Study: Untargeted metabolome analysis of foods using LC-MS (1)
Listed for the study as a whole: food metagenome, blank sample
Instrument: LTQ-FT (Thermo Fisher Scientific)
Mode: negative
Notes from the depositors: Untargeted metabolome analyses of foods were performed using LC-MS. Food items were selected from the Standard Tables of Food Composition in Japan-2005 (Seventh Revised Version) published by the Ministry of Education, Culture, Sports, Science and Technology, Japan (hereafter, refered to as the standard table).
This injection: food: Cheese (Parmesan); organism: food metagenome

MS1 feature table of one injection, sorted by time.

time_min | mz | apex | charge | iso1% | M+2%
13.35 | 674.488 | 2.7e4 | - | - | -
13.35 | 518.466 | 2.6e4 | - | - | -
13.35 | 345.130 | 2.6e4 | - | - | -
13.35 | 451.208 | 2.6e4 | - | - | -
13.35 | 562.516 | 2.5e4 | - | - | -
13.35 | 841.130 | 2.4e4 | - | - | -
13.35 | 1354.028 | 2.3e4 | - | - | -
13.35 | 479.850 | 2.3e4 | - | - | -
13.35 | 394.575 | 2.3e4 | - | - | -
13.35 | 424.922 | 2.1e4 | - | - | -
13.35 | 978.428 | 2.0e4 | - | - | -
13.35 | 519.591 | 1.9e4 | 2 | 64 | -
13.35 | 840.146 | 1.7e4 | - | - | -
13.35 | 516.230 | 1.7e4 | - | - | -
13.35 | 441.210 | 1.7e4 | - | - | -
13.35 | 518.092 | 1.7e4 | - | - | -
13.35 | 480.171 | 1.7e4 | - | - | -
13.35 | 1118.875 | 1.6e4 | - | - | -
13.35 | 611.606 | 1.6e4 | - | - | -
13.35 | 957.122 | 1.5e4 | - | - | -
13.35 | 502.181 | 1.5e4 | - | - | -
13.35 | 723.747 | 1.5e4 | - | - | -
13.35 | 564.284 | 1.3e4 | - | - | -
13.35 | 516.725 | 1.3e4 | - | - | -
13.35 | 844.095 | 1.3e4 | - | - | -
13.35 | 520.344 | 1.2e4 | - | - | -
13.35 | 568.182 | 1.2e4 | - | - | -
13.35 | 994.382 | 1.2e4 | - | - | -
13.35 | 520.973 | 1.2e4 | - | - | -
13.35 | 368.269 | 1.1e4 | - | - | -
13.38 | 786.277 | 6.7e4 | 1 | 37 | -
13.38 | 690.505 | 6.3e4 | - | - | -
13.38 | 612.650 | 6.2e4 | - | - | -
13.38 | 260.078 | 6.1e4 | - | - | -
13.38 | 967.438 | 6.0e4 | - | - | -
13.38 | 725.273 | 5.8e4 | - | - | -
13.38 | 517.718 | 5.7e4 | - | - | -
13.38 | 348.123 | 5.7e4 | - | - | -
13.38 | 750.212 | 5.7e4 | - | - | -
13.38 | 562.076 | 5.6e4 | - | - | -
13.38 | 613.784 | 5.6e4 | - | - | -
13.38 | 495.172 | 5.3e4 | - | - | -
13.38 | 677.032 | 5.0e4 | - | - | -
13.38 | 519.215 | 4.9e4 | 1 | 32 | -
13.38 | 516.973 | 4.8e4 | - | - | -
13.38 | 561.198 | 4.7e4 | - | - | -
13.38 | 747.091 | 4.4e4 | - | - | -
13.38 | 1120.619 | 4.2e4 | - | - | -
13.38 | 1124.128 | 4.1e4 | - | - | -
13.38 | 259.130 | 4.1e4 | - | - | -
13.38 | 1380.971 | 4.0e4 | - | - | -
13.38 | 1127.657 | 3.9e4 | - | - | -
13.38 | 748.648 | 3.9e4 | - | - | -
13.38 | 610.566 | 3.8e4 | - | - | -
13.38 | 563.841 | 3.8e4 | - | - | -
13.38 | 552.408 | 3.8e4 | - | - | -
13.38 | 220.082 | 3.7e4 | - | - | -
13.38 | 176.056 | 3.7e4 | - | - | -
13.38 | 481.136 | 3.6e4 | - | - | -
13.38 | 387.189 | 3.4e4 | - | - | -
13.38 | 1122.370 | 3.4e4 | - | - | -
13.38 | 632.341 | 3.3e4 | - | - | -
13.38 | 839.165 | 3.2e4 | - | - | -
13.38 | 518.840 | 3.2e4 | - | - | -
13.38 | 236.060 | 3.2e4 | - | - | -
13.38 | 732.249 | 3.1e4 | - | - | -
13.38 | 1125.890 | 3.0e4 | - | - | -
13.38 | 845.089 | 2.9e4 | - | - | -
13.38 | 613.697 | 2.9e4 | - | - | -
13.38 | 756.268 | 2.8e4 | - | - | -
13.38 | 476.182 | 2.7e4 | - | - | -
13.38 | 483.077 | 2.6e4 | - | - | -
13.38 | 1348.938 | 2.5e4 | - | - | -
13.38 | 501.149 | 2.5e4 | 1 | 28 | -
13.38 | 552.399 | 2.5e4 | - | - | -
13.38 | 394.580 | 2.4e4 | - | - | -
13.38 | 1343.894 | 2.3e4 | - | - | -
13.38 | 520.721 | 2.3e4 | - | - | -
13.38 | 560.759 | 2.3e4 | - | - | -
13.38 | 482.104 | 2.3e4 | - | - | -
13.38 | 559.449 | 2.3e4 | - | - | -
13.38 | 288.123 | 2.2e4 | - | - | -
13.38 | 460.343 | 2.2e4 | - | - | -
13.38 | 480.492 | 2.2e4 | - | - | -
13.38 | 415.183 | 2.2e4 | - | - | -
13.38 | 1129.430 | 2.0e4 | - | - | -
13.38 | 561.637 | 2.0e4 | - | - | -
13.38 | 564.728 | 2.0e4 | - | - | -
13.38 | 517.281 | 2.0e4 | - | - | -
13.38 | 394.136 | 2.0e4 | - | - | -
13.38 | 502.192 | 1.9e4 | - | - | -
13.38 | 460.336 | 1.9e4 | - | - | -
13.38 | 254.115 | 1.8e4 | - | - | -
13.38 | 450.509 | 1.8e4 | - | - | -
13.38 | 384.189 | 1.7e4 | - | - | -
13.38 | 517.345 | 1.6e4 | - | - | -
13.38 | 480.813 | 1.6e4 | - | - | -
13.38 | 481.781 | 1.6e4 | - | - | -
13.38 | 394.568 | 1.6e4 | - | - | -
13.38 | 751.783 | 1.5e4 | - | - | -
13.38 | 346.162 | 1.5e4 | - | - | -
13.38 | 749.430 | 1.5e4 | - | - | -
13.38 | 559.885 | 1.5e4 | - | - | -
13.38 | 510.194 | 1.4e4 | - | - | -
13.38 | 745.539 | 1.4e4 | - | - | -
13.38 | 563.399 | 1.3e4 | - | - | -
13.38 | 451.075 | 1.3e4 | - | - | -
13.38 | 670.709 | 1.2e4 | - | - | -
13.38 | 448.259 | 1.2e4 | - | - | -
13.38 | 324.100 | 1.2e4 | - | - | -
13.38 | 368.276 | 1.2e4 | - | - | -
13.38 | 517.594 | 1.1e4 | - | - | -
13.41 | 753.268 | 6.4e4 | - | - | -
13.41 | 292.104 | 5.1e4 | - | - | -
13.41 | 690.516 | 5.0e4 | - | - | -
13.41 | 613.797 | 4.7e4 | - | - | -
13.41 | 383.122 | 4.6e4 | - | - | -
13.41 | 563.171 | 3.9e4 | - | - | -
13.41 | 789.158 | 3.9e4 | - | - | -
13.41 | 318.109 | 3.8e4 | - | - | -
13.41 | 513.231 | 3.6e4 | - | - | -
13.41 | 229.083 | 3.5e4 | - | - | -
13.41 | 632.308 | 3.0e4 | - | - | -
13.41 | 641.204 | 2.9e4 | - | - | -
13.41 | 745.288 | 2.4e4 | - | - | -
13.41 | 555.139 | 2.3e4 | - | - | -
13.41 | 394.585 | 2.3e4 | - | - | -
13.41 | 292.140 | 2.0e4 | - | - | -
13.41 | 502.199 | 1.9e4 | - | - | -
13.41 | 737.371 | 1.7e4 | - | - | -
13.41 | 276.102 | 1.6e4 | - | - | -
13.41 | 424.935 | 1.5e4 | - | - | -
13.41 | 185.056 | 1.3e4 | - | - | -
13.41 | 346.126 | 1.2e4 | - | - | -
13.44 | 358.126 | 3.3e4 | - | - | -
13.44 | 288.120 | 1.7e4 | - | - | -
13.44 | 996.349 | 1.2e4 | - | - | -
13.47 | 611.100 | 1.6e4 | - | - | -
13.54 | 394.977 | 1.4e4 | - | - | -
13.54 | 368.107 | 1.3e4 | - | - | -
13.54 | 546.001 | 1.2e4 | - | - | -
13.54 | 396.974 | 1.2e4 | - | - | -
13.57 | 646.207 | 3.9e4 | - | - | -
13.57 | 354.092 | 1.7e4 | - | - | -
13.57 | 624.225 | 1.5e4 | 1 | 37 | -
13.60 | 613.804 | 2.0e4 | - | - | -
13.60 | 556.030 | 1.8e4 | - | - | -
13.60 | 789.175 | 1.7e4 | - | - | -
13.60 | 552.425 | 1.5e4 | - | - | -
13.60 | 482.116 | 1.3e4 | - | - | -
13.60 | 784.164 | 1.2e4 | 1 | 47 | -
13.60 | 797.231 | 1.1e4 | - | - | -
13.64 | 656.141 | 1.7e4 | 1 | 22 | -
13.64 | 633.140 | 1.5e4 | - | - | -
13.64 | 594.189 | 1.4e4 | - | - | -
13.64 | 258.081 | 1.1e4 | - | - | -
13.64 | 559.127 | 1.1e4 | - | - | -
13.67 | 347.047 | 4.7e4 | 1 | 13 | -
13.67 | 690.527 | 2.3e4 | - | - | -
13.67 | 575.092 | 1.4e4 | - | - | -
13.67 | 424.944 | 1.3e4 | - | - | -
13.71 | 688.218 | 6.3e4 | 1 | 31 | -
13.71 | 1034.182 | 3.6e4 | 1 | 47 | -
13.71 | 597.083 | 3.5e4 | 1 | 23 | -
13.71 | 800.120 | 3.4e4 | 1 | 37 | -
13.71 | 839.242 | 3.4e4 | 1 | 29 | -
13.71 | 446.058 | 2.7e4 | 1 | 16 | -
13.71 | 690.547 | 2.3e4 | - | - | -
13.71 | 990.268 | 2.1e4 | 1 | 37 | -
13.71 | 748.107 | 1.9e4 | 1 | 35 | -
13.71 | 591.064 | 1.9e4 | - | - | -
13.71 | 424.067 | 1.7e4 | 1 | 25 | -
13.71 | 951.145 | 1.6e4 | 1 | 46 | -
13.71 | 443.165 | 1.6e4 | - | - | -
13.71 | 552.443 | 1.5e4 | - | - | -
13.71 | 877.140 | 1.5e4 | - | - | -
13.71 | 899.132 | 1.2e4 | 1 | 36 | -
13.71 | 1381.056 | 1.2e4 | - | - | -
13.71 | 605.181 | 1.2e4 | - | - | -
13.71 | 505.116 | 1.2e4 | - | - | -
13.71 | 1185.208 | 1.2e4 | 1 | 58 | -
13.74 | 721.151 | 4.3e4 | 1 | 29 | -
13.74 | 592.108 | 3.7e4 | 1 | 21 | -
13.74 | 613.817 | 2.0e4 | - | - | -
13.74 | 743.132 | 1.8e4 | 1 | 42 | -
13.74 | 666.236 | 1.4e4 | - | - | -
13.74 | 726.115 | 1.3e4 | - | - | -
13.74 | 872.175 | 1.3e4 | - | - | -
13.74 | 440.040 | 1.2e4 | - | - | -
13.74 | 566.059 | 1.1e4 | - | - | -
13.78 | 639.067 | 5.2e4 | 1 | 25 | 33
13.78 | 441.084 | 3.4e4 | - | - | -
13.78 | 790.091 | 2.8e4 | 1 | 24 | 28
13.78 | 572.179 | 2.4e4 | 1 | 31 | -
13.78 | 941.116 | 1.9e4 | 1 | 21 | -
13.78 | 693.122 | 1.2e4 | - | - | -
13.82 | 690.514 | 2.0e4 | - | - | -
13.82 | 613.792 | 1.9e4 | - | - | -
13.82 | 542.098 | 1.6e4 | - | - | -
13.82 | 697.026 | 1.5e4 | - | - | -
